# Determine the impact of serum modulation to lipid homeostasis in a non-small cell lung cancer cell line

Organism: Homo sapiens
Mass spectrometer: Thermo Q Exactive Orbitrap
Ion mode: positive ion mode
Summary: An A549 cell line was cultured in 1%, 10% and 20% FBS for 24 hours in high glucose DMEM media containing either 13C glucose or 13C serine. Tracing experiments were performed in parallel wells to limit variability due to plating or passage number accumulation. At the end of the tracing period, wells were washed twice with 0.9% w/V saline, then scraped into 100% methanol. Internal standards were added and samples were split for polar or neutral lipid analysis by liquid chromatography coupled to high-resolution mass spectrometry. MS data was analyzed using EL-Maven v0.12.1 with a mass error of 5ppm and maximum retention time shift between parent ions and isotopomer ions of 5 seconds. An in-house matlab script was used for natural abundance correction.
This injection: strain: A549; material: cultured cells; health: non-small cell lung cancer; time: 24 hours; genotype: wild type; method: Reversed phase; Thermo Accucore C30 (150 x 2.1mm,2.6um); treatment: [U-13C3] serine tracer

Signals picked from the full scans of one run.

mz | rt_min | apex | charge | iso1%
273.133 | 2.22 | 1.4e5 | - | -
342.160 | 2.22 | 1.3e5 | - | -
379.136 | 2.22 | 1.1e5 | - | -
414.211 | 2.22 | 1.1e5 | - | -
296.066 | 2.22 | 1.0e5 | - | -
319.115 | 2.22 | 1.0e5 | - | -
340.123 | 2.22 | 1.0e5 | - | -
297.073 | 2.22 | 9.3e4 | - | -
219.138 | 2.22 | 8.7e4 | - | -
281.136 | 2.22 | 4.7e5 | - | -
335.146 | 2.22 | 3.8e5 | - | -
453.209 | 2.22 | 3.0e5 | - | -
251.125 | 2.22 | 2.8e5 | - | -
377.157 | 2.22 | 1.9e5 | - | -
427.194 | 2.22 | 1.8e5 | - | -
490.264 | 2.22 | 1.8e5 | - | -
225.112 | 2.22 | 1.8e5 | - | -
472.253 | 2.22 | 1.3e5 | - | -
293.099 | 2.22 | 1.3e5 | - | -
495.219 | 2.22 | 1.3e5 | - | -
348.165 | 2.22 | 1.2e5 | - | -
527.282 | 2.22 | 1.2e5 | - | -
502.264 | 2.22 | 1.1e5 | - | -
423.141 | 2.22 | 1.1e5 | - | -
263.125 | 2.22 | 1.0e5 | - | -
429.209 | 2.22 | 9.8e4 | - | -
243.123 | 2.23 | 2.5e5 | - | -
299.110 | 2.23 | 2.3e5 | - | -
335.189 | 2.23 | 1.7e5 | - | -
210.050 | 2.23 | 1.4e5 | - | -
293.078 | 2.23 | 1.3e5 | - | -
241.107 | 2.23 | 1.2e5 | - | -
444.222 | 2.23 | 1.1e5 | - | -
352.196 | 2.23 | 1.0e5 | - | -
307.151 | 2.24 | 3.4e5 | - | -
319.194 | 2.24 | 3.2e5 | - | -
351.120 | 2.24 | 1.7e5 | - | -
253.141 | 2.24 | 1.7e5 | - | -
541.262 | 2.24 | 1.2e5 | - | -
350.181 | 2.24 | 1.1e5 | - | -
